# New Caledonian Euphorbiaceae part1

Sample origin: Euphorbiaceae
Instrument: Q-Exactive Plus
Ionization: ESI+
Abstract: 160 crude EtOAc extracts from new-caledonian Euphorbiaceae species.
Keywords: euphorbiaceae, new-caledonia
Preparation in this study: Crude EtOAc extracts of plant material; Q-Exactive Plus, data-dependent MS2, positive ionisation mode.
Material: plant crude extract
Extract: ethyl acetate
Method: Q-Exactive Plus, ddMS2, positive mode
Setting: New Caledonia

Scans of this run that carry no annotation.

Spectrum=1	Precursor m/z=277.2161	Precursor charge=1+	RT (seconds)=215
67.0548  559
69.0705  312
79.0547  474
81.0703  624
93.0702  1000
95.0859  506
107.0857  602
121.1012  433
135.1168  445
277.2158  651

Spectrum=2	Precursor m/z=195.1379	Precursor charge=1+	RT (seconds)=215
67.0548  553
79.0547  366
81.0704  1000
91.0546  316
93.0702  717
95.0859  436
107.0858  367
133.1011  480
135.1168  658
159.1167  301

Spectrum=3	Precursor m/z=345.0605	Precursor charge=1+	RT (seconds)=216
285.0388  121
313.0338  1000
314.0384  163
315.0130  115
329.0287  71
330.0364  935
331.0406  118
345.0599  746

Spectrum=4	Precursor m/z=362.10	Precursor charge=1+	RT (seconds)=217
300.0625  66
303.0492  64
328.0574  83
329.0636  67
331.0446  885
332.0479  308
345.0602  283
346.0676  1000
347.0713  395
362.0948  378

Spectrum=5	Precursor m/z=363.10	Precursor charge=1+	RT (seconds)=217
304.0526  58
329.0604  68
330.0669  57
331.0436  104
332.0479  864
333.0500  220
346.0641  331
347.0711  1000
348.0734  298
363.0969  305

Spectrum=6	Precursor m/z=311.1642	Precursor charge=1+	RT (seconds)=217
98.0967  211
159.0806  162
195.1164  246
207.1164  341
209.0958  490
223.1115  276
263.1426  205
265.1584  1000
281.1534  240
311.1649  162

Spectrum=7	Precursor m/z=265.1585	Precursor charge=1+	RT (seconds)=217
181.1010  137
193.1011  106
195.1166  455
196.1203  86
207.1165  344
208.1235  129
222.1397  93
223.1474  157
237.1631  280
265.1582  1000

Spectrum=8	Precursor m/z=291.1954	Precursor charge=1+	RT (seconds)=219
79.0547  670
81.0702  851
93.0701  725
107.0856  667
119.0855  846
135.0802  1000
147.0802  680
149.0961  649
273.1843  605
291.1950  933

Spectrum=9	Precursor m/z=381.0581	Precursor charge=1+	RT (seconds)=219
114.0910  20
267.0672  17
271.0628  27
315.8592  17
366.0341  427
367.0392  31
381.0575  1000

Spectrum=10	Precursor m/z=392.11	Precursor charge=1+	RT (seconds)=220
333.0602  361
343.0446  206
358.0682  492
359.0725  301
361.0551  1000
362.0587  451
375.0708  636
376.0771  852
377.0814  318
392.1055  470

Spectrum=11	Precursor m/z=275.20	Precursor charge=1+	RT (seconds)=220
81.0703  470
91.0546  500
105.0701  772
107.0858  374
119.0856  872
131.0855  370
133.1011  1000
145.1010  352
147.1167  682
275.2002  868

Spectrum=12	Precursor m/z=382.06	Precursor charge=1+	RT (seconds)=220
64.0727  450
81.0704  42
365.0294  53
366.0350  978
367.0383  395
368.0419  57
382.0625  1000

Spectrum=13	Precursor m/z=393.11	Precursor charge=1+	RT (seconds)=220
334.0640  342
344.0486  209
359.0721  553
360.0762  258
362.0590  1000
363.0612  347
376.0750  712
377.0811  796
378.0843  247
393.1082  385

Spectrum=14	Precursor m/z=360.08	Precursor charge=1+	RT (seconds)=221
135.0438  53
303.0500  124
328.0580  66
329.0294  61
331.0452  253
343.0451  211
344.0527  1000
345.0573  479
346.0682  286
360.0797  418

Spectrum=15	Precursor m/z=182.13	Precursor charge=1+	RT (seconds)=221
95.0867  311
107.0867  476
121.1023  314
135.1179  1000
136.1213  220
139.0764  195
145.1023  209
163.1130  763
164.1164  215
182.1271  826

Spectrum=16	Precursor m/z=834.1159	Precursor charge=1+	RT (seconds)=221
705.0584  416
748.0782  1000
761.0496  375
762.0575  378
776.0734  751
789.0472  385
790.0529  421
804.0689  986
805.0733  500
819.0918  421

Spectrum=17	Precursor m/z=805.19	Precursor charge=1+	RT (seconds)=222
744.0924  195
745.1049  326
747.1138  312
760.0892  328
774.1098  241
775.1155  863
776.1188  347
789.1318  681
790.1362  1000
791.1412  301

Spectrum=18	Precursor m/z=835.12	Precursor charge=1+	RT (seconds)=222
734.0586  524
748.0754  669
749.0789  661
762.0536  788
776.0715  560
777.0767  609
790.0484  747
804.0645  671
805.0700  1000
820.0958  601

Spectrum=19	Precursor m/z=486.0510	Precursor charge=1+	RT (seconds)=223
414.9730  122
432.9848  205
447.0108  144
448.0099  263
461.9878  510
463.0347  1000
464.0368  192
466.0201  381
477.0125  389
481.0439  455

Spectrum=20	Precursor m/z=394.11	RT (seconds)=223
98.0969  257
335.0662  313
360.0743  489
361.0786  225
363.0612  1000
364.0642  323
377.0772  696
378.0835  782
379.0869  230
394.1109  349

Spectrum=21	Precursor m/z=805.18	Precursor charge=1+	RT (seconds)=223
64.0774  855
745.1001  446
746.1018  123
747.1089  322
760.0816  377
774.0986  118
775.1093  910
789.1230  957
790.1298  1000
791.1322  243

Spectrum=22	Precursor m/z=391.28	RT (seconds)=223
327.0499  103
333.0610  318
343.0452  189
358.0686  548
359.0737  179
361.0558  1000
362.0590  163
375.0714  641
376.0787  731
377.0837  103

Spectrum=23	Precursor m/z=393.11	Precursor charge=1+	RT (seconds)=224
334.0642  345
344.0481  192
359.0721  554
360.0762  250
362.0590  1000
363.0612  348
376.0751  729
377.0810  848
378.0844  269
393.1085  379

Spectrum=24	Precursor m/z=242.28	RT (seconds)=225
64.0331  262
64.0368  206
142.1590  1000
184.2063  229
186.2216  692
202.9993  171
206.9958  60
208.8838  441
231.8994  156
236.8783  216

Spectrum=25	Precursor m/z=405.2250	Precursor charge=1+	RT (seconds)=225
52.9975  28
62.0691  26
79.0791  23
81.8786  24
114.0918  98
173.8134  25
211.1602  29
351.8068  29
405.2244  1000

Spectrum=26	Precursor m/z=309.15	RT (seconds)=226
195.0809  50
209.0955  67
223.1116  172
235.1478  155
248.1194  58
251.1430  52
253.0862  49
263.1429  1000
264.1465  140
281.1534  84

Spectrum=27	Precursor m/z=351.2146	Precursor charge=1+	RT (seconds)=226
79.0544  54
91.9598  47
93.0702  55
107.0857  59
121.0652  55
133.1020  71
245.2895  51
319.1873  109
334.0034  49
351.2145  1000

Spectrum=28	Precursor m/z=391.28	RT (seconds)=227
149.0232  151
333.0602  330
343.0443  194
358.0680  499
359.0731  156
361.0550  1000
362.0587  159
375.0706  630
376.0780  704
377.0817  117

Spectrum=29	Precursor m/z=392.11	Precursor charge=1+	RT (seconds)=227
149.0231  352
333.0600  369
358.0680  539
359.0723  322
361.0549  1000
362.0584  447
375.0705  637
376.0769  813
377.0811  299
392.1053  467

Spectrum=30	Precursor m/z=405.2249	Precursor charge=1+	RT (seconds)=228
73.9946  62
82.1037  64
114.0914  149
123.1344  67
131.0858  69
405.2231  1000

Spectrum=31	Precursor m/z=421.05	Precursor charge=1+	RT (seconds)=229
76.9738  48
89.0326  53
114.0915  205
158.1393  54
297.1300  74
330.0079  60
360.0323  244
361.0263  1000
391.0649  101
421.0460  196

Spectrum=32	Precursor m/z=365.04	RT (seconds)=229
57.0342  53
286.0833  85
289.0258  51
290.0324  61
306.0284  1000
307.0321  132
321.0523  196
333.0154  383

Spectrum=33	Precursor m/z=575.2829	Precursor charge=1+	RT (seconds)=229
207.1375  236
215.1041  236
247.1300  412
291.1559  275
303.1560  104
321.1668  1000
322.1704  113
471.2359  88
501.2426  149
575.2810  195

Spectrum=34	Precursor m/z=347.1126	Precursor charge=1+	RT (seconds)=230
153.0180  1000
171.0285  114
179.0336  302
181.0856  125
190.0621  190
193.0857  151
195.1012  76
206.0571  100
221.0804  872
222.0837  78

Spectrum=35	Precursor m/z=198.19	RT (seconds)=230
74.0968  55
165.0544  1000
166.0577  346

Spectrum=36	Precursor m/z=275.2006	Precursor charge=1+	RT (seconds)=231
81.0703  438
91.0546  378
95.0858  323
105.0701  809
107.0857  315
119.0856  597
133.1011  983
145.1010  390
147.1167  791
275.2001  1000

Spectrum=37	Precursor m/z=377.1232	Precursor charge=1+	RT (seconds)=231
168.0051  95
181.0857  94
183.0286  1000
190.0621  161
193.0856  129
201.0391  88
206.0571  77
209.0441  113
221.0805  719
222.0838  68

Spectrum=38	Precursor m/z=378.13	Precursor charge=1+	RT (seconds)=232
168.0051  93
181.0857  83
183.0287  1000
184.0319  144
190.0622  161
193.0858  143
201.0391  98
209.0442  101
221.0806  658
222.0839  160

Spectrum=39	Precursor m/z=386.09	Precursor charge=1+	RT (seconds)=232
294.0494  259
295.0531  72
325.0680  1000
326.0715  321
386.0923  76

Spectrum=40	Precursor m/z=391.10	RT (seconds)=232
71.0862  119
149.0233  847
333.0602  301
343.0443  178
358.0683  537
359.0739  131
361.0553  1000
375.0709  665
376.0783  722
391.1021  983

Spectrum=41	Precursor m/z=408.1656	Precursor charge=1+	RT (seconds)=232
255.0651  48
256.0727  74
271.0598  175
272.0676  711
273.0722  61
287.0911  978
288.0943  108
299.0549  1000
300.0593  111
331.0808  63

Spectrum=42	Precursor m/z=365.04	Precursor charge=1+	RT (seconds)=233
286.0831  87
289.0261  55
290.0327  43
305.0216  41
306.0286  1000
307.0321  106
321.0522  220
333.0156  421
334.0186  57

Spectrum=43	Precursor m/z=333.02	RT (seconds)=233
217.0855  21
262.0026  26
272.0666  35
273.0710  196
274.0730  37
277.0262  24
288.0946  76
300.0581  70
317.9924  97
333.0157  1000

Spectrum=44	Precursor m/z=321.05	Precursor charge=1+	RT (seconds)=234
286.0834  186
306.0288  1000
307.0321  103
321.0523  334

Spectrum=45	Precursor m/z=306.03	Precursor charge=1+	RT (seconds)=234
262.0025  47
263.0099  75
263.9971  17
277.0261  11
291.0053  269
292.0086  32
306.0288  1000

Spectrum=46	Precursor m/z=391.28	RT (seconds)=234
57.0706  111
71.0861  120
149.0233  1000
333.0603  209
343.0446  132
358.0685  350
359.0743  117
361.0555  675
375.0709  423
376.0782  468

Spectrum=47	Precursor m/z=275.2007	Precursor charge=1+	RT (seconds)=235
81.0704  372
91.0546  394
93.0702  258
105.0701  832
119.0856  657
133.1011  1000
145.1011  338
147.1167  868
159.1166  278
275.2004  943

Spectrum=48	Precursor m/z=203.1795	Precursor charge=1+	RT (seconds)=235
81.0704  275
95.0859  588
105.0701  312
107.0858  335
109.1014  450
119.0857  555
133.1012  354
147.1168  552
161.1323  258
203.1793  1000

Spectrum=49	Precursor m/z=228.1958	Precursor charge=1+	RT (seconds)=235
55.0549  180
67.0548  372
69.0704  213
81.0703  424
83.0859  433
95.0859  1000
97.1015  214
109.1014  629
175.1480  203
212.0653  166

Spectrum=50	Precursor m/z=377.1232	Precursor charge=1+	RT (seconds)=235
168.0055  86
181.0860  99
183.0287  1000
186.0159  83
190.0623  158
193.0859  145
201.0391  97
209.0443  108
221.0806  792
222.0839  72

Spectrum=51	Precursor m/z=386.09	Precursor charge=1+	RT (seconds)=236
294.0495  283
295.0534  72
325.0680  1000
326.0715  341
353.0631  53
386.0939  80

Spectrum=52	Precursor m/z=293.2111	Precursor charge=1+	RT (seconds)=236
64.0801  588
81.0703  420
93.0702  391
95.0494  678
95.0860  335
107.0857  1000
121.1011  383
151.1115  336
275.2002  422
293.2105  413

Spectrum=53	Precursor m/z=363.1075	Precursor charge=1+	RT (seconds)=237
165.0544  269
215.0700  289
244.0723  120
247.0962  1000
248.0997  116
260.0676  313
261.0742  126
275.0910  201
288.0624  179
303.0859  354

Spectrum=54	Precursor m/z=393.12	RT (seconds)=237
149.0230  400
195.0650  404
245.0807  286
274.0832  274
275.0550  289
277.1067  1000
290.0786  323
303.0497  325
318.0731  253
333.0962  600

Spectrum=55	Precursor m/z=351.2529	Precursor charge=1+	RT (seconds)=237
81.0703  584
93.0701  787
105.0700  658
119.0857  672
121.1011  661
133.1011  822
135.1167  668
147.1165  816
161.1321  585
259.2054  1000

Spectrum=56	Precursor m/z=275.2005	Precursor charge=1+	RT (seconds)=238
81.0703  284
91.0545  417
95.0858  234
105.0700  806
107.0857  235
119.0855  715
133.1010  1000
145.1009  330
147.1166  781
275.2001  897

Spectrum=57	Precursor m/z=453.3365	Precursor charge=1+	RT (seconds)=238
95.0858  1000
107.0856  709
109.1012  846
121.1012  807
133.1008  782
135.1166  874
145.1008  677
147.1166  744
159.1164  807
203.1795  798

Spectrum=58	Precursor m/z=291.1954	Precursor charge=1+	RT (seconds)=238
57.0340  649
81.0703  741
93.0701  526
107.0857  635
109.0650  649
111.0806  520
135.0803  1000
145.1011  554
151.0752  993
207.1375  698

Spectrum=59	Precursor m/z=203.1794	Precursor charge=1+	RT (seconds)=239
81.0703  218
95.0858  535
105.0700  222
107.0857  297
109.1013  383
119.0855  240
121.1012  196
133.1010  232
147.1166  465
203.1792  1000

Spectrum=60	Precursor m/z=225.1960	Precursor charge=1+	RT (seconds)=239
61.0402  91
83.0859  109
100.1123  773
101.1153  37
143.1177  172
225.1958  1000

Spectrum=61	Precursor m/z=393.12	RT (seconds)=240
149.0231  285
195.0650  348
245.0803  323
273.0750  281
274.0827  256
275.0549  323
277.1066  1000
290.0781  349
303.0495  385
333.0967  519

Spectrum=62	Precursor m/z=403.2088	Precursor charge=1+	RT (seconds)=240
121.1020  29
156.0391  58
169.0472  49
275.0483  27
345.1665  112
357.0954  103
403.2081  1000

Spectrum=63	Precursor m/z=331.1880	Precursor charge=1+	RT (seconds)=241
272.0674  711
273.0385  200
281.0440  276
287.0903  278
298.0468  684
299.0546  291
301.0341  245
315.0496  773
316.0568  916
331.1872  1000

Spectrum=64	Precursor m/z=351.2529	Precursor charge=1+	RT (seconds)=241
93.0702  720
105.0701  583
107.0857  548
119.0856  794
121.1012  590
133.1012  730
135.1168  548
147.1166  798
161.1322  657
259.2054  1000

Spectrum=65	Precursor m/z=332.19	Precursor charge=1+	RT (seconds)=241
135.0439  290
185.0597  239
187.0751  63
217.0858  1000
230.0577  142
245.0807  383
273.0750  107
291.0869  167
301.0710  126
332.1909  48

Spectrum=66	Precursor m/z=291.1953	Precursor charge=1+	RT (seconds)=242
79.0547  351
81.0704  438
105.0702  304
107.0858  348
109.0650  484
119.0856  575
131.0856  380
135.0804  1000
145.1012  424
147.0804  437

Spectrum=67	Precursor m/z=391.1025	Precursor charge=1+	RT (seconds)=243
149.0232  563
330.0723  196
333.0604  154
345.0601  180
358.0676  142
361.0551  1000
375.0704  151
376.0783  913
377.0818  128
391.1020  960

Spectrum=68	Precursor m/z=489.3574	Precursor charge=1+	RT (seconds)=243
64.0556  859
95.0858  872
107.0857  872
109.1012  845
121.1011  944
133.1011  869
135.1166  1000
147.1165  772
159.1167  758
161.1323  951

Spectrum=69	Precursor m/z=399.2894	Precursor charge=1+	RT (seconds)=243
81.0702  706
95.0858  646
105.0701  606
107.0856  1000
119.0855  686
133.1011  675
147.1165  913
149.1322  596
159.1166  728
161.1322  735

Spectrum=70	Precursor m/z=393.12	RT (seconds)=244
195.0650  344
245.0805  320
273.0752  270
274.0831  279
275.0551  259
277.1067  1000
290.0778  305
302.0779  216
303.0497  296
333.0963  505

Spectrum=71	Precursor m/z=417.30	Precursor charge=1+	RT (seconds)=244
81.0703  772
93.0703  600
95.0859  612
105.0700  628
107.0858  954
119.0856  863
121.1011  971
133.1011  589
147.1166  1000
159.1165  620

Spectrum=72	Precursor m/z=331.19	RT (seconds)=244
272.0673  470
281.0435  236
285.8511  230
297.0385  231
298.0475  788
299.0517  304
301.0322  302
315.0500  845
316.0575  1000
331.1862  533

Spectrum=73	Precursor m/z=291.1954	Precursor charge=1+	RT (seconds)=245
57.0342  1000
67.0548  331
81.0704  333
91.0545  392
93.0702  293
109.0649  336
117.0699  304
131.0855  328
135.0804  551
145.1011  280

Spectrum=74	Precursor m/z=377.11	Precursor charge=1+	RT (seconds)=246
312.0584  235
318.0689  603
343.0769  1000
344.0794  443
346.0639  881
347.0662  396
360.0797  681
361.0856  868
362.0891  330
377.1132  555

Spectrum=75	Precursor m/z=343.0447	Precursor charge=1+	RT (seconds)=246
240.2320  58
285.0388  155
312.0258  52
312.9984  55
313.0334  570
314.0372  68
327.0137  63
328.0210  947
329.0242  113
343.0444  1000

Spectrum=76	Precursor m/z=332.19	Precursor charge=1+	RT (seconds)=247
135.0440  213
185.0596  210
195.0650  115
217.0859  1000
230.0572  196
245.0809  423
277.1065  154
291.0865  193
303.0493  109
332.1912  132

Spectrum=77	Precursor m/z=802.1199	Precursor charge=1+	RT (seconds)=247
688.0875  599
701.0569  321
716.0818  1000
717.0854  278
729.0536  274
744.0781  761
745.0825  337
772.0727  681
773.0764  313
787.0962  432

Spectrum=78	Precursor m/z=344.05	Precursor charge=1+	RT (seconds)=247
240.2318  81
285.0389  186
286.0423  57
312.0263  55
312.9976  83
313.0333  597
314.0370  201
328.0210  1000
329.0245  358
344.0479  376

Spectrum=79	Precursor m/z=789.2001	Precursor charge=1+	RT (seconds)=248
381.0571  140
382.0606  42
387.1056  316
388.1073  46
400.0784  56
415.0999  1000
416.1016  145

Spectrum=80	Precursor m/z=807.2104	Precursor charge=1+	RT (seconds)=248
387.1048  358
388.1067  56
400.0751  83
415.0998  1000
416.1029  138

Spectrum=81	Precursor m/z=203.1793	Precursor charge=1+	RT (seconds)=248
81.0703  184
95.0858  511
105.0701  152
107.0857  296
109.1013  346
121.1012  190
133.1011  183
147.1167  372
161.1323  158
203.1792  1000

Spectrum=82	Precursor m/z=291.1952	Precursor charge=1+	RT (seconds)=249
55.0549  474
67.0548  465
79.0546  510
81.0703  796
97.1014  558
107.0856  502
119.0854  964
131.0855  457
145.1009  525
147.0802  1000

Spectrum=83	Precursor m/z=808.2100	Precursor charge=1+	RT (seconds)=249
387.1036  289
388.1052  141
415.0992  1000
416.1026  378
417.1034  42

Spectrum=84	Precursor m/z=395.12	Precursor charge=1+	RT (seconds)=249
98.0967  370
246.0840  318
274.0795  344
275.0856  309
276.0583  306
277.1066  344
278.1100  1000
291.0817  397
304.0526  379
334.0999  528

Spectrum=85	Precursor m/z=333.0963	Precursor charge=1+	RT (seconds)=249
195.0650  735
217.0856  1000
230.0570  337
235.0962  405
245.0804  772
247.0597  275
259.0597  381
275.0546  498
277.1067  848
303.0495  500

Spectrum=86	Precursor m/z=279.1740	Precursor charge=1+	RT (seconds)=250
195.1167  445
211.1115  1000
219.1163  305
221.1318  466
223.1114  899
235.1478  422
237.1270  465
246.1399  283
261.1634  803
279.1739  411

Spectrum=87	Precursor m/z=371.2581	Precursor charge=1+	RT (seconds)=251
81.0703  418
105.0700  649
107.0857  349
121.1012  460
123.1168  386
147.1166  994
159.1166  1000
161.1320  400
163.1479  451
205.1217  287

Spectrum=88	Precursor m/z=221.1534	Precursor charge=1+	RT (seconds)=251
79.0546  396
81.0703  592
93.0702  1000
95.0494  667
95.0858  468
105.0700  382
107.0857  887
119.0855  361
161.1323  518
221.1529  869

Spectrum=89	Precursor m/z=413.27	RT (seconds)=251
95.0858  726
107.0858  834
121.1012  797
131.0852  825
133.1011  774
145.1009  1000
147.1165  677
157.1008  683
159.1167  930
395.2562  678

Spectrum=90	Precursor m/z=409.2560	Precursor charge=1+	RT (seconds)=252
95.0857  40
109.1015  39
212.1179  36
213.1215  57
238.2009  29
326.3771  31
356.3165  34
389.2298  43
409.2558  1000

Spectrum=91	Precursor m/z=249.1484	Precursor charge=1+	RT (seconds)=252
95.0860  172
113.0235  315
121.1013  271
123.1169  154
137.0597  193
147.1168  320
179.0702  360
207.1378  753
231.1379  155
249.1482  1000

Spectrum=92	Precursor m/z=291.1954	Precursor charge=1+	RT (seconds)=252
57.0341  473
67.0548  541
81.0702  802
107.0856  567
109.0650  590
119.0857  617
131.0856  451
135.0801  1000
145.1010  553
147.0802  634

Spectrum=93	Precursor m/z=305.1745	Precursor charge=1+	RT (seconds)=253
57.0341  1000
67.0548  492
81.0702  620
95.0494  563
95.0858  459
109.0651  929
135.0806  637
151.0752  495
175.0753  638
305.1733  534

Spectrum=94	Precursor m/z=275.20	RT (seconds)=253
81.0703  342
91.0546  431
105.0701  691
107.0857  280
119.0855  668
133.1010  816
145.1010  312
147.1166  868
159.1166  271
275.2000  1000

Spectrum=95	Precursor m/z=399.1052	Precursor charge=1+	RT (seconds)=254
294.0495  229
325.0680  1000
326.0709  127
399.1048  229

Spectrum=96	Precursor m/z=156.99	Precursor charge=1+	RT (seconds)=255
74.9380  287
78.9974  83
92.9484  110
97.0078  230
106.9921  523
110.0714  41
115.9641  1000
125.0025  776
126.9554  46
133.9745  226

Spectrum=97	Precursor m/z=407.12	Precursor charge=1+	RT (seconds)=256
348.0789  478
358.0633  174
360.0791  230
373.0868  536
374.0896  179
376.0739  1000
377.0759  340
390.0896  257
391.0963  422
407.1231  247

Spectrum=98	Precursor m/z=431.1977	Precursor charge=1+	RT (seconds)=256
195.0917  96
220.0869  1000
221.0901  95
237.1136  206
313.1446  532
314.1481  90
431.1978  854

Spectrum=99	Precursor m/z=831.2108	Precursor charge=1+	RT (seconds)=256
63.9783  851
63.9816  117
83.8675  47
121.1015  56
397.0517  543
412.0763  1000
413.0797  99
427.1007  591
428.1030  98

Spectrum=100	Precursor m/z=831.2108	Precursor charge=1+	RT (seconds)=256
397.0543  535
398.0566  81
412.0784  1000
413.0803  287
427.1018  501
428.1051  250
775.1442  108
788.1145  221
803.1483  445
818.1619  667
